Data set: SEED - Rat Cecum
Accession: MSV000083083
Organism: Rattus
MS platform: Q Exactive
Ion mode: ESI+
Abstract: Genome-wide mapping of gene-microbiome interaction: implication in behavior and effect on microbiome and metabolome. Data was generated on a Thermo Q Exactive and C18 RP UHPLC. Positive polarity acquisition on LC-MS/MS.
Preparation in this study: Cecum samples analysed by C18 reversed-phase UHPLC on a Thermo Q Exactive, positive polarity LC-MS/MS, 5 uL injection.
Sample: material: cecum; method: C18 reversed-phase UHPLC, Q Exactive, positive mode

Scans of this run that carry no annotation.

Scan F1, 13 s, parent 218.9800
#|mass/charge|I(rel)
1|84.0810|12
2|84.9598|41
3|102.9705|6
4|116.9883|5
5|134.9988|31
6|153.0095|13
7|162.9938|33
8|172.9780|23
9|182.9612|9
10|190.9887|189
11|191.9895|28
12|200.9729|146
13|201.9740|20
14|218.9837|999

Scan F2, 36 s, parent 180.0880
#|mass/charge|I(rel)
1|80.0498|65
2|90.9474|58
3|123.9306|72
4|137.0597|152
5|152.0713|138
6|174.9852|128
7|180.0880|999

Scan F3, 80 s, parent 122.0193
#|mass/charge|I(rel)
1|60.9869|12
2|62.9295|150
3|72.9374|70
4|78.9971|42
5|80.9452|26
6|84.9598|8
7|90.9477|10
8|95.0493|6
9|97.0077|233
10|99.0034|45
11|100.0238|6
12|103.9556|33
13|104.0086|22
14|116.9661|60
15|120.0236|11
16|122.0192|999

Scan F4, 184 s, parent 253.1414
#|mass/charge|I(rel)
1|91.1042|42
2|99.8842|51
3|206.1541|183
4|234.1488|86
5|253.1408|999

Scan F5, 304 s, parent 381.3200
#|mass/charge|I(rel)
1|50.0416|48
2|69.9038|68
3|81.0704|90
4|94.0897|73
5|95.0859|115
6|107.0615|70
7|107.0857|74
8|109.1016|107
9|123.0667|75
10|145.1013|90
11|147.1178|103
12|381.3145|999

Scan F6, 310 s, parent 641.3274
#|mass/charge|I(rel)
1|67.0331|55
2|80.0189|70
3|150.1260|63
4|164.0583|63
5|167.0034|68
6|202.1147|58
7|203.0061|61
8|212.0662|300
9|224.0656|999
10|237.8992|67
11|315.1674|119
12|337.1479|644
13|405.8845|68
14|506.5473|76
15|560.5250|82

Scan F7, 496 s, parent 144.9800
#|mass/charge|I(rel)
1|62.9295|209
2|103.9556|194
3|121.9661|999
4|144.9821|27

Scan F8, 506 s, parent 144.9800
#|mass/charge|I(rel)
1|62.9295|199
2|103.9556|197
3|121.9661|999
4|144.9821|27

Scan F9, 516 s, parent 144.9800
#|mass/charge|I(rel)
1|62.9295|199
2|103.9556|177
3|121.9661|999
4|144.9821|28

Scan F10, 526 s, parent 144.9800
#|mass/charge|I(rel)
1|62.9294|205
2|103.9555|184
3|121.9661|999
4|144.9821|27

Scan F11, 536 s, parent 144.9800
#|mass/charge|I(rel)
1|62.9294|206
2|103.9555|190
3|121.9661|999
4|144.9821|30

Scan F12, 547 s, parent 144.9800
#|mass/charge|I(rel)
1|62.9295|208
2|103.9556|179
3|121.9662|999
4|144.9821|30

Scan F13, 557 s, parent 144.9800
#|mass/charge|I(rel)
1|62.9294|204
2|103.9556|136
3|121.9661|999
4|144.9821|33

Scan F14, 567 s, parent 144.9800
#|mass/charge|I(rel)
1|62.9295|193
2|103.9556|122
3|121.9661|999
4|144.9822|35

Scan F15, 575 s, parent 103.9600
#|mass/charge|I(rel)
1|57.1222|28
2|59.6962|23
3|62.9294|999
4|69.6296|27

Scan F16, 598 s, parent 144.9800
#|mass/charge|I(rel)
1|62.9294|187
2|103.9555|111
3|121.9660|999
4|144.9820|33

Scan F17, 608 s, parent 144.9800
#|mass/charge|I(rel)
1|62.9294|214
2|103.9555|132
3|121.9660|999
4|144.9820|33

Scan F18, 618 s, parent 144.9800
#|mass/charge|I(rel)
1|62.9294|197
2|103.9555|133
3|121.9660|999
4|144.9820|35

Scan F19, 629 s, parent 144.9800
#|mass/charge|I(rel)
1|62.9294|191
2|103.9555|142
3|121.9660|999
4|144.9820|35

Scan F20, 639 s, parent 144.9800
#|mass/charge|I(rel)
1|62.9294|189
2|103.9554|137
3|121.9660|999
4|144.9819|37

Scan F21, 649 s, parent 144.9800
#|mass/charge|I(rel)
1|62.9294|202
2|103.9555|136
3|121.9660|999
4|144.9820|33

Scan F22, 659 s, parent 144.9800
#|mass/charge|I(rel)
1|62.9294|199
2|103.9555|148
3|121.9660|999
4|144.9820|33

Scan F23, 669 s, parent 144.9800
#|mass/charge|I(rel)
1|62.9294|200
2|103.9554|140
3|121.9660|999
4|144.9820|34

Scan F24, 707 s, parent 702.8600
#|mass/charge|I(rel)
1|90.9767|581
2|158.9642|588
3|226.9516|999
4|294.9395|29
5|362.9271|99

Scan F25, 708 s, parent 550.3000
#|mass/charge|I(rel)
1|64.9780|224
2|90.9771|999
3|126.8387|202
4|158.9650|227
5|277.7043|181
6|328.0400|201
7|405.6799|192
8|476.2268|234

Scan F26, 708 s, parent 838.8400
#|mass/charge|I(rel)
1|90.9767|468
2|105.1046|21
3|108.9825|20
4|158.9641|671
5|226.9517|999
6|294.9399|32
7|362.9268|168
8|430.9124|74
9|571.0154|22
10|645.6128|21
